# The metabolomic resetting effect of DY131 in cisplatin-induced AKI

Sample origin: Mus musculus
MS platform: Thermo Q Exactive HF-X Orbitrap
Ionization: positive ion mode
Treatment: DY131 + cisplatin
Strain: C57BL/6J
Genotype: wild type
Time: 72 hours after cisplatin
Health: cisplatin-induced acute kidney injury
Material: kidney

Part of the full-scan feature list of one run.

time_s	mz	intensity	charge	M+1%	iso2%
549	279.2	1.3e4	-	-	-
549	81.1	1.3e4	-	-	-
549	188.2	1.9e5	-	-	-
549	225.2	1.0e5	-	-	-
549	236.1	7.1e4	-	-	-
549	484.8	5.8e4	-	-	-
549	74.1	5.7e4	-	-	-
549	219.0	4.6e4	-	-	-
549	242.2	2.8e4	-	-	-
549	195.1	2.2e4	-	-	-
549	213.1	2.1e4	-	-	-
550	326.2	3.8e4	-	-	-
550	214.6	3.8e4	-	-	-
550	211.1	2.7e4	-	-	-
550	344.2	2.5e4	-	-	-
550	145.1	1.5e4	-	-	-
550	305.1	1.2e4	-	-	-
551	179.1	1.5e5	-	-	-
551	186.1	7.6e4	-	-	-
551	183.1	2.3e4	-	-	-
552	198.0	3.7e4	-	-	-
552	72.1	1.1e4	-	-	-
553	199.1	1.4e5	-	-	-
553	310.2	8.7e4	-	-	-
553	158.6	2.8e4	-	-	-
553	199.6	2.6e4	-	-	-
553	179.6	2.3e4	-	-	-
553	221.1	1.7e4	-	-	-
553	270.1	1.6e4	-	-	-
553	215.1	1.6e4	-	-	-
553	230.2	1.2e4	-	-	-
554	370.1	1.7e4	-	-	-
554	282.2	1.1e4	-	-	-
555	298.2	2.6e4	-	-	-
555	229.1	1.3e4	-	-	-
555	235.2	1.1e4	-	-	-
556	236.1	6.6e4	-	-	-
556	209.2	6.5e4	-	-	-
556	244.2	1.9e4	-	-	-
558	369.2	4.1e5	1	19	2
558	325.2	2.4e4	-	-	-
558	185.6	2.1e4	-	-	-
559	151.6	2.7e5	-	-	-
559	323.2	2.7e4	-	-	-
559	195.1	2.5e4	-	-	-
559	177.1	2.4e4	-	-	-
559	292.2	1.7e4	-	-	-
560	165.1	2.4e5	-	-	-
560	237.2	7.4e4	-	-	-
560	432.2	1.1e4	-	-	-
560	201.1	9.6e3	-	-	-
561	74.1	4.5e4	-	-	-
561	251.2	3.6e4	-	-	-
561	210.2	2.2e4	-	-	-
561	433.3	1.2e4	-	-	-
562	213.6	2.6e4	-	-	-
563	195.1	2.4e4	-	-	-
563	244.2	1.7e4	-	-	-
564	279.7	3.7e4	-	-	-
564	266.1	2.2e4	-	-	-
564	300.9	2.1e4	-	-	-
564	135.1	1.6e4	-	-	-
564	433.7	1.6e4	-	-	-
564	264.2	9.7e3	-	-	-
565	236.1	7.4e4	-	-	-
566	329.2	1.7e4	-	-	-
566	216.1	9.6e3	-	-	-
567	209.2	7.7e4	1	23	-
567	308.2	3.1e4	-	-	-
567	260.2	1.3e4	-	-	-
567	392.5	9.5e3	-	-	-
567	192.1	9.3e3	-	-	-
567	373.9	8.3e3	-	-	-
567	290.1	8.0e3	-	-	-
568	177.1	2.4e4	-	-	-
568	322.2	1.7e4	-	-	-
568	338.1	1.1e4	-	-	-
568	82.1	9.8e3	-	-	-
568	373.5	8.0e3	-	-	-
568	297.1	5.6e3	-	-	-
569	145.1	1.7e4	-	-	-
569	285.1	1.9e4	-	-	-
569	346.1	1.6e4	-	-	-
569	360.1	1.0e4	-	-	-
569	235.1	8.7e3	-	-	-
569	75.1	7.5e3	-	-	-
569	381.2	6.4e3	-	-	-
569	192.1	6.2e3	-	-	-
570	177.1	2.1e4	-	-	-
571	83.1	2.6e5	-	-	-
571	408.2	2.8e4	-	-	-
571	292.2	1.6e4	-	-	-
571	402.1	9.8e3	-	-	-
571	215.1	7.9e3	-	-	-
571	277.1	7.3e3	-	-	-
571	304.1	6.7e3	-	-	-
572	74.1	5.2e4	-	-	-
572	198.1	1.9e4	-	-	-
572	220.1	8.8e3	-	-	-
573	236.1	6.8e4	-	-	-
573	325.2	3.0e4	-	-	-
573	322.2	1.9e4	-	-	-
573	476.3	1.1e4	-	-	-
573	234.1	7.4e3	-	-	-
574	206.7	8.8e4	-	-	-
574	256.3	3.7e4	-	-	-
574	210.2	2.1e4	-	-	-
575	279.2	1.2e4	-	-	-
575	428.0	9.5e3	-	-	-
576	239.1	6.5e4	-	-	-
576	159.1	5.0e4	-	-	-
576	292.2	1.6e4	-	-	-
576	433.3	1.0e4	-	-	-
577	359.1	5.2e4	-	-	-
577	195.1	2.8e4	-	-	-
577	177.1	2.5e4	-	-	-
578	204.1	1.2e4	-	-	-
579	209.2	7.9e4	1	18	-
579	244.2	1.8e4	-	-	-
579	420.3	1.2e4	-	-	-
580	237.2	8.1e4	-	-	-
580	412.2	2.3e4	-	-	-
580	338.1	9.6e3	-	-	-
580	457.2	8.2e3	-	-	-
581	72.1	1.7e4	-	-	-
582	224.1	4.1e4	-	-	-
582	177.1	3.3e4	-	-	-
582	187.1	3.2e4	-	-	-
582	180.1	3.1e4	-	-	-
582	277.1	6.9e3	-	-	-
583	82.1	8.2e3	-	-	-
584	200.1	5.0e4	-	-	-
584	276.2	9.6e3	-	-	-
585	310.2	7.4e4	-	-	-
586	292.2	1.4e4	-	-	-
586	76.1	7.5e3	-	-	-
588	187.1	3.1e4	-	-	-
588	257.1	2.7e4	-	-	-
588	399.1	1.1e4	-	-	-
591	256.3	4.7e4	-	-	-
592	172.1	3.9e4	-	-	-
592	243.1	2.3e4	-	-	-
592	430.2	2.2e4	-	-	-
592	261.1	1.2e4	-	-	-
592	285.1	1.2e4	-	-	-
592	537.2	7.1e3	-	-	-
593	254.1	2.0e4	-	-	-
593	375.1	1.6e4	-	-	-
593	457.2	8.3e3	-	-	-
593	402.1	8.0e3	-	-	-
594	325.2	3.0e4	-	-	-
594	202.1	2.7e4	-	-	-
594	433.3	1.0e4	-	-	-
594	297.2	7.0e3	-	-	-
594	209.2	1.2e5	1	25	-
594	351.2	2.6e4	-	-	-
594	191.0	2.1e4	-	-	-
594	250.2	1.5e4	-	-	-
594	610.2	9.5e3	-	-	-
594	82.1	7.9e3	-	-	-
594	76.1	7.4e3	-	-	-
595	281.0	4.4e4	1	25	-
595	292.2	1.5e4	-	-	-
595	75.1	6.9e3	-	-	-
596	181.0	3.3e5	-	-	-
596	288.3	2.8e5	1	17	-
596	194.2	2.1e5	-	-	-
596	237.2	1.1e5	-	-	-
596	225.2	8.8e4	-	-	-
596	142.9	5.9e4	-	-	-
596	238.2	4.1e4	-	-	-
596	199.2	3.5e4	-	-	-
596	242.2	2.9e4	-	-	-
596	235.9	2.1e4	-	-	-
596	221.1	2.1e4	-	-	-
596	243.1	1.8e4	-	-	-
596	253.2	1.6e4	-	-	-
596	300.9	1.5e4	-	-	-
596	264.2	1.1e4	-	-	-
597	153.1	7.8e4	-	-	-
597	177.1	4.1e4	-	-	-
597	220.9	2.5e4	-	-	-
597	281.1	1.7e4	-	-	-
597	235.2	1.3e4	-	-	-
597	241.2	1.3e4	-	-	-
597	214.1	1.1e4	-	-	-
597	216.1	8.9e3	-	-	-
598	244.2	1.7e4	-	-	-
598	103.1	1.6e4	-	-	-
598	307.2	1.1e4	-	-	-
598	240.2	7.5e3	-	-	-
599	328.2	8.4e4	-	-	-
599	225.2	8.1e4	-	-	-
599	233.9	3.0e4	-	-	-
599	178.1	1.4e4	-	-	-
599	270.2	1.2e4	-	-	-
599	248.1	5.7e3	-	-	-
600	97.1	2.0e5	-	-	-
600	256.3	1.3e5	-	-	-
600	212.2	7.3e4	-	-	-
